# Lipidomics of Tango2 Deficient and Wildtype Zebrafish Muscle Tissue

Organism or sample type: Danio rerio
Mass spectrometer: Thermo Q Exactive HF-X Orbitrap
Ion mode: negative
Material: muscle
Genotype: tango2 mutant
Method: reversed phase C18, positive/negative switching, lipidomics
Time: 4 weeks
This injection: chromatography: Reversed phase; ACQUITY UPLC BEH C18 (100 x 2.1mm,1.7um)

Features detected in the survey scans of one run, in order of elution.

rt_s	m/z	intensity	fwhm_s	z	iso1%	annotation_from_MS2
698	778.576	2.3e6	20	1	50
698	876.625	9.0e5	5	-	-
699	867.662	1.5e6	7	-	-
699	807.642	9.1e5	7	1	67
700	1165.801	9.0e5	8	1	83
700	788.548	8.4e5	103	-	-
702	802.579	1.1e6	7	1	63
702	1117.776	9.3e5	7	1	55
703	599.531	1.4e6	10	1	37
703	841.646	8.9e5	7	-	-
703	781.625	8.7e5	6	1	62
704	609.560	5.3e6	10	1	41
704	737.597	1.9e6	15	1	48
704	846.627	1.6e6	10	1	56
704	820.613	1.3e6	5	1	53
704	714.546	1.3e6	10	1	46
704	786.604	1.1e6	8	1	58
704	563.554	1.0e6	10	1	44	C36H71N2O2-
707	862.621	9.6e5	13	-	-
709	906.637	2.9e6	7	1	47
709	842.677	9.6e5	6	-	-
709	723.581	7.5e5	10	-	-
710	817.649	2.5e6	6	1	46
710	757.625	2.2e6	8	1	53
710	820.588	1.3e6	6	-	-	C47H83NO8P-
711	796.589	6.3e6	7	1	48	C45H84NO8P [M-H]-
713	816.660	3.3e6	7	-	-
713	852.637	1.3e6	8	1	69
714	890.642	3.0e6	7	1	55
716	675.668	2.6e6	8	1	70
716	758.573	1.0e6	8	1	35
718	728.563	3.4e6	8	1	55
718	705.679	1.6e6	8	1	43
718	702.547	7.6e5	7	-	-	C39H78NO7P [M-H]-
720	863.526	9.9e5	11	-	-
721	860.642	4.2e6	10	1	64
721	800.621	2.1e6	10	1	51
721	886.657	1.2e6	8	1	59
723	1064.736	4.1e6	8	1	72
723	834.626	3.0e6	7	1	51
723	774.605	1.2e6	7	1	54
723	1004.715	1.2e6	8	1	62
724	830.676	4.0e6	13	-	-
724	866.651	1.4e6	14	1	57
725	857.678	1.1e7	7	1	52	SM 42:2;O2, C47H93N2O6P [M+HCOO]-
725	797.657	1.0e7	7	1	55
725	912.674	1.0e6	8	1	49
725	876.680	1.0e6	13	1	57
725	874.669	8.9e5	7	-	-
725	824.667	8.6e5	5	1	45
727	1011.875	2.0e6	7	1	70
727	689.685	8.2e5	8	1	51
728	1090.752	1.5e6	5	1	68	C65H105NO10P-
728	680.622	1.2e6	7	1	50
728	848.654	8.7e5	10	-	-
729	771.641	9.7e6	6	1	54
729	831.662	9.7e6	6	1	52
732	772.589	2.3e6	7	1	47
734	808.670	9.0e5	9	-	-
734	854.676	7.4e5	6	-	-
741	765.628	1.9e6	7	1	48
741	869.677	9.6e5	5	-	-
741	848.640	8.2e5	5	1	49
741	809.656	7.4e5	5	1	75
742	844.691	4.4e6	11	1	51
742	880.668	1.5e6	13	1	70
745	637.591	2.4e6	7	1	41
745	627.561	7.7e5	7	-	-
746	694.639	9.6e5	6	1	41
746	812.667	8.8e5	13	1	53
748	845.679	4.9e6	6	1	53
748	785.657	4.3e6	7	1	58
748	1011.876	1.5e6	8	1	71
748	890.698	8.8e5	13	-	-
749	1028.866	7.6e5	8	1	56
752	863.525	9.7e5	8	-	-
753	717.715	2.9e6	7	1	59
753	747.727	1.8e6	7	1	47
753	862.613	9.0e5	11	1	44
753	668.621	7.5e5	7	1	64
755	914.689	2.0e6	7	1	56
756	862.660	1.0e6	11	-	-
756	828.653	8.7e5	8	1	56
757	888.673	1.7e6	10	1	69
759	858.707	3.7e6	7	1	58
759	894.683	1.5e6	6	1	54
759	904.712	9.4e5	6	-	-
760	825.690	9.6e5	6	-	-
760	885.710	9.3e5	6	-	-
762	761.741	7.9e5	7	1	53
763	799.673	7.3e6	7	1	55
763	826.681	2.2e6	7	1	60
763	708.653	1.7e6	7	1	52
763	646.617	9.0e5	6	-	-
763	692.622	8.6e5	6	-	-
763	849.666	7.8e5	6	1	57
764	859.694	7.0e6	6	1	60	SM 42:1;O2, C47H95N2O6P [M+HCOO]-
766	666.606	7.6e5	6	-	-
770	682.638	1.4e6	7	1	48
772	793.659	3.6e6	7	1	58
772	810.687	1.4e6	6	1	51
772	856.692	1.0e6	6	1	50
779	666.642	9.7e5	6	1	55
779	722.669	7.6e5	7	-	-
785	759.762	3.0e6	7	1	60
785	789.773	1.8e6	7	1	52
787	916.705	2.0e6	7	1	66
787	890.690	7.9e5	10	-	-
789	856.683	8.7e5	5	1	47
791	803.790	8.3e5	8	-	-
793	862.612	9.9e5	31	-	-
793	773.778	8.1e5	7	1	63
794	736.684	8.2e5	7	1	44
799	694.638	9.9e5	6	-	-
800	710.669	1.1e6	7	1	60
800	218.894	7.9e5	34	-	-
813	831.820	1.5e6	7	1	79
814	801.810	3.4e6	7	1	69
821	815.825	9.3e5	6	1	55
828	738.701	8.9e5	7	1	55
836	873.868	1.8e6	7	1	49
836	722.706	9.4e5	7	1	55
839	218.895	7.6e5	16	-	-
840	843.857	3.7e6	7	1	68
843	887.883	7.6e5	7	-	-
844	862.627	8.4e5	20	1	27
845	857.872	8.0e5	7	-	-
849	863.537	1.0e6	20	-	-
857	1447.967	7.8e5	48	1	69
859	915.914	2.1e6	7	1	52
862	750.736	7.4e5	5	-	-
863	885.903	3.3e6	7	1	77
868	899.920	8.2e5	7	1	78
872	891.815	1.3e6	5	-	-
872	1449.982	1.1e6	59	1	88
880	957.963	1.2e6	11	1	68
884	927.951	3.2e6	7	1	72
884	1451.996	1.1e6	53	-	-
884	971.977	7.7e5	5	1	54
892	201.802	1.1e6	327	-	-
895	1453.002	8.8e5	44	-	-
895	919.850	8.4e5	5	1	43
899	862.611	9.7e5	9	-	-
900	1000.009	1.1e6	8	1	77
904	969.997	2.7e6	7	1	73
906	863.530	9.3e5	12	1	31
909	759.799	7.6e5	12	1	50
914	862.611	1.0e6	8	1	41
921	1042.058	1.1e6	8	1	56
925	863.508	7.8e5	20	-	-
926	1012.044	1.9e6	8	1	82
933	801.846	8.7e5	10	1	59
941	863.526	1.0e6	22	1	35
948	1054.091	1.9e6	7	1	75
960	843.895	7.6e5	8	1	56
972	1096.138	1.3e6	8	1	79
992	862.612	9.9e5	19	-	-
999	1138.186	1.1e6	9	1	78
1001	745.612	1.1e6	215	-	-
1002	539.788	1.0e6	180	-	-
1014	297.870	9.1e5	197	-	-
1014	729.618	8.2e5	208	-	-
1037	535.794	1.0e6	268	-	-
1038	293.180	8.7e5	304	-	-
1040	553.841	7.6e5	62	-	-
1043	299.867	8.2e5	172	-	-
1059	218.898	1.0e6	16	-	-
1062	231.932	1.9e6	219	-	-
1068	863.526	9.5e5	15	-	-
1088	863.535	9.7e5	13	1	31
1100	863.513	8.6e5	10	-	-
1118	218.900	9.1e5	25	-	-
1124	863.553	7.4e5	18	-	-
1130	863.504	7.4e5	7	-	-
1141	218.903	9.2e5	35	-	-
1147	863.529	1.1e6	14	1	34
1169	862.629	7.9e5	30	-	-
1171	862.599	1.0e6	14	-	-
1189	862.609	1.0e6	16	1	35
